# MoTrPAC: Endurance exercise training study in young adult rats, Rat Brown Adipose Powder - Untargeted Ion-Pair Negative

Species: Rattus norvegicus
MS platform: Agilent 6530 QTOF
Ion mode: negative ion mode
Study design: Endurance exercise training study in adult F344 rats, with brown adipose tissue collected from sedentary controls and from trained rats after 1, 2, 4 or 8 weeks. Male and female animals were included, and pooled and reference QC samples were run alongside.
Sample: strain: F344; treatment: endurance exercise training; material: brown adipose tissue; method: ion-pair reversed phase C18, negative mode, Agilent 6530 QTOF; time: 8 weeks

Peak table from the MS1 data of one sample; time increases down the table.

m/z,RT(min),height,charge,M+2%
445.007,13.48,2.3e3,-,-
820.042,13.48,2.2e3,-,-
604.039,13.48,2.2e3,-,-
558.015,13.48,1.8e3,-,-
687.034,13.50,5.1e3,-,-
573.023,13.50,4.7e3,-,-
769.045,13.50,4.6e3,-,-
737.044,13.50,4.5e3,-,-
525.016,13.50,4.0e3,-,-
805.048,13.50,4.0e3,-,-
612.031,13.50,3.7e3,-,-
815.052,13.50,3.6e3,-,-
529.013,13.50,3.5e3,-,-
614.029,13.50,3.5e3,-,-
634.032,13.50,3.3e3,-,-
684.042,13.50,3.3e3,-,-
624.038,13.50,2.7e3,-,-
899.059,13.50,1.8e3,-,-
727.035,13.52,5.6e3,-,-
725.039,13.52,5.4e3,-,-
659.036,13.52,5.3e3,1,100
717.042,13.52,4.8e3,-,-
735.044,13.52,4.8e3,-,-
635.031,13.52,4.7e3,-,-
791.044,13.52,4.3e3,-,-
781.047,13.52,4.2e3,-,-
807.048,13.52,3.8e3,-,-
513.012,13.52,3.3e3,-,-
692.039,13.52,3.1e3,-,-
475.007,13.52,2.9e3,-,-
752.057,13.52,2.8e3,-,-
754.050,13.52,2.7e3,-,-
552.015,13.52,2.5e3,-,-
826.039,13.52,2.5e3,-,-
863.056,13.52,2.4e3,-,-
578.030,13.52,2.4e3,-,-
417.000,13.52,2.1e3,-,-
796.053,13.52,2.1e3,-,-
443.004,13.52,2.1e3,-,-
520.009,13.52,2.0e3,-,-
449.006,13.52,1.9e3,-,-
862.057,13.52,1.8e3,-,-
733.040,13.53,5.4e3,-,-
705.040,13.53,5.3e3,1,-
751.044,13.53,4.5e3,-,-
775.045,13.53,4.2e3,-,-
835.048,13.53,4.0e3,-,-
656.040,13.53,3.9e3,-,-
772.053,13.53,3.3e3,-,-
668.033,13.53,3.1e3,-,-
720.049,13.53,2.7e3,-,-
849.052,13.53,2.7e3,-,-
750.051,13.53,2.6e3,-,-
481.003,13.53,2.4e3,-,-
794.055,13.53,2.3e3,-,-
840.051,13.53,2.0e3,-,-
464.302,13.55,6.0e3,-,-
713.032,13.55,5.5e3,1,110
527.298,13.55,5.1e3,1,-
617.025,13.55,5.0e3,1,-
747.043,13.55,4.7e3,-,-
589.021,13.55,4.1e3,-,-
797.050,13.55,3.9e3,-,-
799.048,13.55,3.9e3,-,-
642.041,13.55,3.6e3,-,-
648.036,13.55,3.6e3,-,-
521.008,13.55,3.3e3,-,-
674.044,13.55,3.3e3,-,-
694.039,13.55,3.2e3,-,-
658.039,13.55,3.2e3,-,-
650.032,13.55,3.1e3,-,-
489.003,13.55,3.1e3,-,-
630.034,13.55,2.9e3,-,-
584.033,13.55,2.7e3,-,-
604.029,13.55,2.4e3,-,-
804.054,13.55,2.2e3,-,-
592.028,13.55,2.0e3,-,-
861.070,13.55,1.9e3,-,-
683.035,13.57,5.8e3,-,-
679.037,13.57,5.4e3,-,-
757.043,13.57,4.9e3,-,-
729.038,13.57,4.8e3,-,-
573.010,13.57,4.5e3,1,-
783.059,13.57,4.3e3,-,-
779.051,13.57,4.2e3,1,-
280.159,13.57,3.6e3,-,-
821.056,13.57,3.4e3,-,-
845.056,13.57,3.2e3,-,-
694.047,13.57,3.0e3,-,-
686.043,13.57,2.9e3,-,-
469.003,13.57,2.9e3,-,-
640.043,13.57,2.7e3,-,-
744.047,13.57,2.7e3,-,-
600.025,13.57,2.6e3,-,-
624.030,13.57,2.6e3,-,-
778.048,13.57,2.5e3,-,-
718.040,13.57,2.4e3,-,-
853.060,13.57,2.2e3,-,-
879.058,13.57,2.0e3,-,-
667.036,13.58,4.7e3,1,-
728.045,13.58,3.5e3,-,-
628.036,13.58,3.3e3,-,-
690.043,13.58,3.3e3,-,-
557.015,13.58,3.3e3,-,-
811.054,13.58,3.2e3,-,-
712.047,13.58,3.0e3,-,-
416.276,13.58,2.9e3,-,-
650.024,13.58,2.8e3,-,-
782.059,13.58,2.6e3,-,-
865.061,13.58,2.5e3,-,-
831.058,13.58,2.3e3,-,-
622.030,13.58,2.2e3,-,-
857.061,13.58,2.2e3,-,-
453.004,13.58,2.1e3,-,-
442.998,13.58,2.0e3,-,-
572.022,13.58,2.0e3,-,-
787.049,13.60,7.5e3,1,-
532.112,13.60,7.2e3,-,-
702.060,13.60,5.9e3,-,-
731.038,13.60,4.8e3,1,-
745.038,13.60,4.6e3,1,-
761.046,13.60,4.2e3,1,-
734.054,13.60,3.0e3,-,-
752.050,13.60,2.8e3,-,-
570.011,13.60,2.4e3,-,-
590.026,13.60,1.9e3,-,-
1041.977,13.60,1.9e3,-,-
709.038,13.62,5.6e3,-,-
699.028,13.62,4.5e3,-,-
533.010,13.62,3.7e3,-,-
717.034,13.62,3.6e3,-,-
696.039,13.62,3.4e3,-,-
708.044,13.62,3.1e3,-,-
758.051,13.62,3.0e3,-,-
748.049,13.62,2.9e3,-,-
664.354,13.62,2.8e3,-,-
688.041,13.62,2.8e3,-,-
495.007,13.62,2.7e3,-,-
784.055,13.62,2.6e3,-,-
493.003,13.62,2.4e3,-,-
822.056,13.62,2.2e3,-,-
806.058,13.62,2.1e3,-,-
830.066,13.62,2.1e3,-,-
851.063,13.62,2.0e3,-,-
865.070,13.62,1.8e3,-,-
697.032,13.63,4.7e3,-,-
773.044,13.63,4.1e3,1,-
692.051,13.63,3.4e3,-,-
742.046,13.63,3.2e3,-,-
790.051,13.63,2.6e3,-,-
534.127,13.63,2.3e3,-,-
810.062,13.63,2.2e3,-,-
701.037,13.65,5.6e3,-,-
565.015,13.65,3.6e3,-,-
616.033,13.65,3.6e3,-,-
567.013,13.65,3.5e3,-,-
740.047,13.65,3.2e3,-,-
644.036,13.65,3.1e3,-,-
756.052,13.65,3.0e3,-,-
545.013,13.65,3.0e3,-,-
680.037,13.65,2.7e3,-,-
501.008,13.65,2.5e3,-,-
871.062,13.65,2.2e3,-,-
840.060,13.65,1.8e3,-,-
719.030,13.67,3.9e3,-,-
664.035,13.67,3.7e3,-,-
430.293,13.67,3.4e3,-,-
730.045,13.67,3.4e3,-,-
760.049,13.67,2.9e3,-,-
612.023,13.67,2.8e3,-,-
802.056,13.67,2.6e3,-,-
843.051,13.67,2.5e3,-,-
362.159,13.68,8.4e3,-,-
359.184,13.68,5.6e3,-,-
710.044,13.68,3.4e3,-,-
767.054,13.68,3.1e3,-,-
726.044,13.68,3.1e3,-,-
571.016,13.68,3.1e3,-,-
768.056,13.68,2.8e3,-,-
798.061,13.68,2.4e3,-,-
836.059,13.68,2.3e3,-,-
800.056,13.68,2.3e3,-,-
475.001,13.68,2.1e3,-,-
816.058,13.68,2.1e3,-,-
487.002,13.68,2.1e3,-,-
1066.942,13.68,2.0e3,-,-
667.021,13.70,4.0e3,-,-
661.026,13.70,4.0e3,-,-
703.034,13.70,3.6e3,-,-
769.048,13.70,3.2e3,-,-
459.091,13.70,2.7e3,-,-
786.059,13.70,2.6e3,-,-
732.038,13.70,2.5e3,-,-
838.064,13.70,1.9e3,-,-
503.005,13.70,1.9e3,-,-
1166.696,13.72,6.8e3,-,-
711.034,13.72,4.3e3,-,-
734.044,13.72,3.2e3,-,-
702.035,13.72,2.8e3,-,-
818.059,13.72,2.6e3,-,-
672.039,13.72,2.4e3,-,-
865.051,13.72,2.0e3,-,-
845.050,13.72,1.9e3,-,-
738.046,13.73,2.8e3,-,-
676.033,13.73,2.5e3,-,-
732.053,13.73,2.3e3,-,-
756.057,13.73,2.2e3,-,-
846.065,13.73,1.9e3,-,-
608.030,13.73,1.9e3,-,-
675.026,13.75,3.4e3,-,-
593.022,13.75,3.2e3,-,-
706.039,13.75,2.7e3,-,-
824.055,13.75,2.1e3,-,-
872.064,13.75,1.9e3,-,-
491.000,13.75,1.9e3,-,-
610.025,13.75,1.8e3,-,-
868.065,13.77,5.5e3,-,-
577.013,13.77,2.9e3,-,-
692.052,13.77,2.8e3,-,-
547.008,13.77,2.5e3,1,-
652.028,13.77,2.4e3,-,-
750.054,13.77,2.4e3,-,-
796.051,13.77,2.4e3,-,-
782.061,13.77,2.3e3,-,-
808.048,13.77,2.2e3,-,-
553.016,13.77,2.0e3,-,-
352.246,13.77,1.9e3,-,-
515.314,13.78,5.4e3,-,-
525.343,13.78,5.4e3,-,-
796.497,13.78,5.3e3,1,-
782.480,13.78,5.0e3,1,-
621.362,13.78,4.6e3,-,-
141.017,13.78,4.2e3,-,-
63.992,13.78,3.2e3,-,-
766.049,13.78,2.9e3,-,-
551.007,13.78,2.7e3,-,-
770.053,13.78,2.6e3,-,-
684.031,13.78,2.5e3,-,-
718.042,13.78,2.5e3,-,-
62.987,13.78,2.4e3,-,-
812.044,13.78,2.2e3,-,-
820.056,13.78,2.2e3,-,-
445.302,13.78,2.1e3,-,-
625.017,13.80,3.5e3,-,-
826.049,13.80,2.6e3,-,-
804.523,13.80,2.4e3,-,-
788.058,13.80,2.2e3,-,-
853.051,13.80,2.0e3,-,-
792.054,13.82,2.7e3,-,-
581.013,13.82,2.6e3,-,-
710.050,13.82,2.5e3,-,-
854.058,13.82,1.9e3,-,-
825.047,13.82,1.9e3,-,-
827.041,13.82,1.9e3,-,-
602.016,13.82,1.8e3,-,-
953.043,13.83,5.3e3,-,-
653.019,13.83,2.9e3,-,-
665.025,13.83,2.8e3,-,-
558.329,13.83,2.5e3,-,-
678.034,13.83,2.1e3,-,-
801.045,13.83,1.9e3,-,-
498.292,13.85,4.0e3,-,-
484.277,13.85,2.9e3,-,-
834.056,13.85,2.5e3,-,-
530.998,13.85,2.3e3,-,-
756.048,13.85,2.1e3,-,-
795.043,13.85,2.0e3,-,-
688.052,13.85,2.0e3,-,-
496.306,13.87,6.0e3,-,-
709.027,13.87,2.7e3,-,-
595.003,13.87,2.5e3,-,-
753.036,13.87,2.3e3,-,-
607.015,13.87,2.1e3,-,-
742.038,13.87,2.1e3,-,-
704.040,13.87,2.1e3,-,-
1123.000,13.88,3.8e3,-,-
514.361,13.88,2.8e3,-,-
659.018,13.88,2.8e3,-,-
712.033,13.88,2.6e3,-,-
641.017,13.88,2.4e3,-,-
728.040,13.88,2.3e3,-,-
161.914,13.88,2.2e3,-,-
475.285,13.92,2.9e3,-,-
131.945,13.92,2.1e3,-,-
631.014,13.92,2.0e3,-,-
771.042,13.92,1.9e3,-,-
812.032,13.92,1.8e3,-,-
426.261,13.93,4.2e3,-,-
911.002,13.93,2.4e3,-,-
919.032,13.93,2.1e3,-,-
896.981,13.93,2.0e3,-,-
473.219,13.95,7.3e3,1,-
499.286,13.95,3.8e3,-,-
699.032,13.95,2.1e3,-,-
708.035,13.95,1.8e3,-,-
389.309,13.97,3.0e3,-,-
472.259,13.97,2.7e3,-,-
1139.056,13.97,2.5e3,-,-
1151.056,13.97,2.4e3,-,-
544.279,13.97,2.0e3,-,-
1015.042,13.97,2.0e3,-,-
728.021,13.98,1.8e3,-,-
1038.021,14.00,4.4e3,-,-
1055.047,14.00,2.7e3,-,-
1167.055,14.00,2.7e3,-,-
1093.048,14.00,2.6e3,-,-
1189.062,14.00,2.6e3,-,-
1071.053,14.00,2.4e3,-,-
1187.064,14.00,2.3e3,-,-
1095.047,14.00,2.2e3,-,-
1107.052,14.00,2.2e3,-,-
1075.050,14.00,2.2e3,-,-
1013.030,14.00,2.2e3,-,-
1053.045,14.00,2.1e3,-,-
546.266,14.00,2.0e3,-,-
1124.207,14.00,1.9e3,-,-
1123.017,14.02,4.3e3,-,-
1133.057,14.02,2.7e3,-,-
572.311,14.02,2.7e3,-,-
1105.051,14.02,2.6e3,-,-
1117.050,14.02,2.4e3,-,-
1177.057,14.02,2.4e3,-,-
1193.064,14.02,2.3e3,1,107
1101.052,14.02,2.2e3,1,103
494.296,14.02,2.2e3,-,-
1047.048,14.02,2.2e3,1,-
1073.051,14.02,2.1e3,-,-
1121.052,14.02,2.1e3,1,-
1041.042,14.02,2.0e3,-,-
1097.011,14.07,3.0e3,-,-
468.264,14.08,2.6e3,-,-
981.922,14.08,2.0e3,-,-
280.148,14.10,3.2e3,-,-
100.930,14.10,2.5e3,-,-
986.996,14.10,2.0e3,-,-
1092.999,14.12,3.4e3,-,-
1165.001,14.12,3.3e3,-,-
1044.996,14.12,2.8e3,-,-
1189.013,14.12,2.8e3,-,-
1092.016,14.12,2.1e3,-,-
1187.001,14.13,3.6e3,-,-
1043.004,14.13,2.1e3,1,-
1122.981,14.15,4.7e3,-,-
1191.008,14.15,3.4e3,-,-
1087.014,14.15,3.1e3,-,-
1116.023,14.15,2.4e3,-,-
1125.010,14.16,3.6e3,-,-
1183.015,14.16,3.5e3,-,-
1139.003,14.16,3.3e3,-,-
1088.993,14.16,3.1e3,-,-
1061.001,14.16,3.1e3,-,-
1111.007,14.16,3.0e3,-,-
1185.004,14.16,2.9e3,-,-
1121.012,14.16,2.8e3,-,-
1141.005,14.16,2.7e3,-,-
1035.007,14.16,2.4e3,-,-
1070.021,14.16,2.3e3,-,-
1154.027,14.16,2.3e3,-,-
1084.019,14.16,2.2e3,-,-
943.004,14.16,2.1e3,-,-
1016.021,14.16,1.9e3,-,-
484.256,14.18,4.2e3,-,-
1127.000,14.18,3.6e3,-,-
1117.005,14.18,3.5e3,-,-
1080.993,14.18,3.1e3,-,-
1115.003,14.18,3.1e3,-,-
1016.996,14.18,3.0e3,1,-
295.125,14.18,3.0e3,-,-
1056.997,14.18,3.0e3,-,-
1119.003,14.18,3.0e3,-,-
1024.991,14.18,2.9e3,-,-
918.988,14.18,2.8e3,-,-
1158.018,14.18,2.7e3,-,-
1129.012,14.18,2.7e3,-,-
1041.001,14.18,2.7e3,-,-
1020.991,14.18,2.5e3,-,-
1172.022,14.18,2.3e3,-,-
976.988,14.18,2.1e3,-,-
968.992,14.18,2.1e3,-,-
962.989,14.18,2.1e3,-,-
1149.006,14.20,3.4e3,-,-
1179.000,14.20,3.3e3,-,-
1074.995,14.20,3.2e3,-,-
1090.996,14.20,3.1e3,-,-
1030.993,14.20,2.9e3,-,-
1026.991,14.20,2.9e3,-,-
996.983,14.20,2.6e3,-,-
960.989,14.20,2.3e3,-,-
974.991,14.20,2.1e3,-,-
964.990,14.20,2.1e3,-,-
283.124,14.21,6.0e3,-,-
694.926,14.21,4.4e3,-,-
1158.995,14.21,3.6e3,-,-
1171.000,14.21,3.5e3,-,-
1183.000,14.21,3.5e3,-,-
564.269,14.21,3.5e3,-,-
1131.001,14.21,3.4e3,-,-
1138.994,14.21,3.4e3,-,-
1096.996,14.21,3.4e3,-,-
1140.997,14.21,3.3e3,1,-
